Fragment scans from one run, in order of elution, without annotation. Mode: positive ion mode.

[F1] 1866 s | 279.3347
149.121, 34 | 173.180, 2 | 192.961, 3 | 201.141, 15 | 205.146, 23 | 219.122, 100 | 261.122, 2

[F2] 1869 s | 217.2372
170.117, 100 | 174.304, 83 | 174.992, 25 | 194.084, 6

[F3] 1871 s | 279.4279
149.149, 38 | 167.117, 3 | 177.117, 2 | 201.075, 30 | 205.192, 17 | 219.117, 100 | 251.273, 3

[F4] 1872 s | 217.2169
100.304, 27 | 109.243, 19 | 124.086, 47 | 175.133, 100 | 189.242, 57

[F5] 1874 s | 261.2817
175.115, 2 | 187.241, 3 | 197.165, 24 | 201.156, 31 | 215.213, 100 | 217.149, 7 | 231.242, 8 | 233.148, 10 | 243.153, 75

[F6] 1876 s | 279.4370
149.098, 25 | 173.117, 2 | 201.172, 14 | 202.023, 5 | 205.191, 9 | 219.136, 100 | 261.264, 3

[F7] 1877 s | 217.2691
130.145, 11 | 133.054, 22 | 157.054, 79 | 174.961, 27 | 197.867, 53 | 201.148, 100

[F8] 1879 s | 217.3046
107.208, 26 | 119.023, 58 | 132.242, 100 | 148.960, 58

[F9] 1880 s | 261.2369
187.022, 7 | 193.023, 17 | 197.148, 32 | 201.149, 57 | 203.211, 9 | 215.146, 40 | 219.180, 24 | 224.961, 18 | 225.187, 17 | 243.201, 100

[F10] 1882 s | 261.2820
131.148, 30 | 137.132, 7 | 163.176, 4 | 173.117, 42 | 183.147, 10 | 187.148, 11 | 199.053, 7 | 200.240, 3 | 201.130, 54 | 215.145, 94 | 219.156, 55 | 225.119, 86 | 243.171, 100

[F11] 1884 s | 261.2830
173.139, 19 | 185.023, 7 | 187.211, 8 | 193.023, 24 | 197.254, 24 | 199.242, 5 | 201.086, 12 | 215.178, 92 | 225.164, 31 | 243.134, 100

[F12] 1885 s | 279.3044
149.158, 19 | 201.036, 4 | 205.105, 17 | 219.147, 100 | 233.149, 2 | 238.023, 3

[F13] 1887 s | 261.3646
173.147, 38 | 187.210, 14 | 199.210, 58 | 203.085, 26 | 215.056, 63 | 225.073, 11 | 225.233, 4 | 243.247, 100

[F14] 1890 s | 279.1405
149.076, 30 | 201.152, 6 | 204.788, 4 | 205.052, 17 | 219.115, 100 | 221.210, 5

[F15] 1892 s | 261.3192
129.148, 6 | 165.086, 7 | 173.023, 24 | 215.215, 42 | 243.232, 100

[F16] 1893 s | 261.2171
155.116, 7 | 163.148, 20 | 183.116, 10 | 193.242, 11 | 197.179, 24 | 199.242, 23 | 201.245, 30 | 215.186, 100 | 220.242, 10 | 233.177, 5 | 243.215, 73

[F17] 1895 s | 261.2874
149.179, 8 | 159.179, 12 | 197.242, 12 | 199.148, 8 | 201.198, 18 | 203.127, 28 | 215.149, 59 | 219.211, 22 | 220.180, 8 | 242.211, 9 | 243.077, 100 | 244.210, 14

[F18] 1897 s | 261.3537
171.018, 2 | 177.054, 15 | 187.073, 20 | 199.177, 3 | 201.173, 2 | 203.156, 26 | 215.203, 100 | 217.148, 19 | 225.148, 15 | 233.148, 10 | 242.961, 20 | 243.215, 67

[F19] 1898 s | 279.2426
149.113, 36 | 201.105, 29 | 205.071, 10 | 219.128, 100 | 261.305, 3 | 263.180, 4

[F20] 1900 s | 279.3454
149.115, 20 | 167.116, 3 | 201.084, 18 | 205.105, 20 | 215.242, 3 | 219.151, 100 | 223.117, 5

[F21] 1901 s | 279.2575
149.112, 70 | 150.055, 4 | 175.211, 7 | 201.092, 24 | 205.172, 18 | 219.116, 100 | 221.179, 4 | 243.117, 3 | 261.242, 8

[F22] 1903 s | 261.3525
157.193, 12 | 173.117, 15 | 183.085, 9 | 203.054, 11 | 215.165, 29 | 219.272, 5 | 225.169, 19 | 243.178, 100

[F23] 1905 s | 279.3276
149.112, 18 | 201.093, 9 | 205.135, 16 | 219.117, 100 | 233.080, 3

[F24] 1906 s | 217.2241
175.047, 100 | 188.086, 53 | 192.992, 73

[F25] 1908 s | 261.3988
108.142, 9 | 173.152, 30 | 215.219, 100 | 217.179, 24 | 243.148, 62

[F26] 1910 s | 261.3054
137.117, 7 | 165.147, 4 | 173.209, 5 | 187.117, 8 | 189.169, 21 | 199.148, 5 | 200.180, 5 | 201.211, 10 | 205.086, 8 | 215.157, 46 | 225.242, 6 | 240.804, 3 | 243.149, 100

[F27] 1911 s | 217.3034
146.179, 80 | 160.148, 56 | 174.180, 100 | 189.803, 8 | 200.147, 17

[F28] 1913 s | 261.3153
159.179, 9 | 161.115, 3 | 169.180, 13 | 193.242, 29 | 199.242, 21 | 201.134, 30 | 215.174, 65 | 217.117, 2 | 242.117, 21 | 243.186, 100

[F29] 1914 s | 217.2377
172.148, 33 | 174.960, 23 | 176.146, 8 | 193.991, 23 | 198.179, 100

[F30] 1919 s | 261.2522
157.113, 3 | 191.022, 7 | 199.184, 22 | 201.097, 47 | 215.244, 100 | 219.105, 5 | 220.022, 7 | 225.199, 16 | 243.086, 13 | 243.299, 20

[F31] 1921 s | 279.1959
149.096, 51 | 173.148, 10 | 201.086, 14 | 205.148, 15 | 215.179, 6 | 219.114, 100 | 237.240, 2 | 262.117, 4

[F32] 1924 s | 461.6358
226.959, 4 | 361.397, 3 | 393.305, 9 | 402.335, 9 | 419.391, 100 | 420.384, 21 | 425.367, 9 | 433.461, 4 | 443.430, 9

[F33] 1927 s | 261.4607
143.148, 13 | 165.117, 8 | 173.086, 9 | 193.117, 13 | 201.023, 19 | 201.250, 17 | 215.170, 100 | 224.992, 9 | 243.209, 71

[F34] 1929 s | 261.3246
175.179, 9 | 187.181, 7 | 188.148, 7 | 197.117, 14 | 199.210, 7 | 201.118, 26 | 214.867, 9 | 215.182, 29 | 219.211, 17 | 225.055, 4 | 231.180, 6 | 243.128, 100

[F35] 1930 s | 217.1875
125.211, 59 | 175.174, 100 | 181.273, 15

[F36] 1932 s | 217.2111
171.117, 53 | 175.007, 100 | 198.241, 20 | 206.839, 85

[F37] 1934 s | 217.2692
81.117, 18 | 149.147, 13 | 159.211, 100 | 189.304, 58 | 201.336, 72

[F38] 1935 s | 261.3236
155.179, 5 | 165.148, 10 | 171.117, 11 | 199.226, 14 | 201.211, 17 | 215.171, 57 | 223.211, 9 | 233.211, 8 | 243.136, 100

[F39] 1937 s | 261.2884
143.117, 12 | 173.086, 18 | 175.176, 3 | 197.092, 6 | 197.233, 2 | 215.102, 40 | 219.273, 24 | 225.208, 8 | 233.164, 12 | 238.021, 3 | 240.151, 16 | 243.180, 100

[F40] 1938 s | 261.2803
173.117, 9 | 177.180, 8 | 187.085, 9 | 189.211, 13 | 201.192, 89 | 202.241, 7 | 203.199, 25 | 215.145, 69 | 217.241, 4 | 219.148, 7 | 242.210, 11 | 243.120, 100 | 243.291, 15 | 249.211, 12

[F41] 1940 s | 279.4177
107.116, 3 | 149.139, 15 | 201.135, 12 | 205.090, 14 | 210.929, 2 | 219.134, 100

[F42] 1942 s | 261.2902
160.085, 17 | 169.117, 56 | 189.242, 21 | 199.085, 35 | 201.239, 14 | 215.197, 100 | 225.142, 4 | 243.092, 93 | 243.194, 34

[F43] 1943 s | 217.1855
171.211, 44 | 174.023, 54 | 175.135, 100 | 176.992, 52 | 193.074, 72

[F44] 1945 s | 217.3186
148.210, 100

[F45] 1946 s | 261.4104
83.053, 17 | 185.114, 7 | 197.226, 55 | 215.167, 94 | 217.086, 24 | 219.772, 12 | 220.898, 37 | 243.217, 100

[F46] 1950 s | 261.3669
131.117, 19 | 183.086, 25 | 185.148, 14 | 187.148, 18 | 191.148, 7 | 201.195, 36 | 215.230, 100 | 233.114, 5 | 243.129, 84

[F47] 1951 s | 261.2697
173.117, 12 | 175.211, 23 | 181.085, 6 | 189.117, 11 | 199.194, 20 | 201.195, 17 | 215.145, 66 | 219.109, 27 | 225.240, 2 | 238.086, 53 | 243.093, 100 | 243.271, 13

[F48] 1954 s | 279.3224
149.122, 32 | 164.211, 2 | 175.117, 5 | 193.179, 4 | 201.178, 14 | 205.027, 8 | 205.204, 4 | 219.147, 100 | 261.057, 4

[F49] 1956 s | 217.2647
81.054, 95 | 176.961, 82 | 192.932, 100

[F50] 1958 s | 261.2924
159.179, 9 | 164.992, 11 | 183.210, 6 | 187.148, 7 | 197.054, 9 | 215.117, 77 | 243.186, 100

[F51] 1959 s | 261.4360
183.179, 28 | 191.210, 10 | 197.148, 6 | 199.179, 19 | 201.242, 10 | 203.055, 9 | 205.173, 2 | 215.171, 31 | 233.179, 9 | 243.197, 100

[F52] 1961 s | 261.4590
143.179, 33 | 157.180, 26 | 171.179, 37 | 173.211, 32 | 183.146, 4 | 194.085, 29 | 201.177, 5 | 215.156, 59 | 225.158, 47 | 243.148, 100 | 244.273, 25

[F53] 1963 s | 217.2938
133.335, 100 | 176.083, 6 | 177.086, 23

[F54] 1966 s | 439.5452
193.087, 12 | 217.276, 12 | 221.230, 11 | 249.218, 27 | 291.293, 13 | 305.288, 13 | 315.331, 24 | 319.286, 10 | 337.292, 10 | 357.355, 10 | 375.393, 63 | 385.430, 26 | 403.444, 53 | 421.414, 100

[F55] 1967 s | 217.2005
81.241, 100 | 160.242, 47

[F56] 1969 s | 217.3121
93.117, 68 | 133.210, 100 | 148.896, 21

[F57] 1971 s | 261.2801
153.055, 13 | 178.992, 16 | 187.086, 20 | 199.089, 37 | 201.092, 21 | 215.190, 66 | 233.120, 29 | 243.205, 100

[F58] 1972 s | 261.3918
173.179, 19 | 187.179, 10 | 205.211, 23 | 215.114, 73 | 243.171, 100 | 249.992, 55

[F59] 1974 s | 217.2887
81.023, 52 | 143.148, 22 | 175.961, 69 | 198.054, 95 | 199.117, 100

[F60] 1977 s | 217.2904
81.116, 100 | 189.239, 25

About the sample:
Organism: Tithonia diversifolia
Material: leaves
Extract: methanol:water 7:3
Method: positive mode, ion trap
Data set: C.lacinia e T. diversifolia
Tags: LC-MS, Chlosyne lacinia, Tithonia diversifolia
Accession: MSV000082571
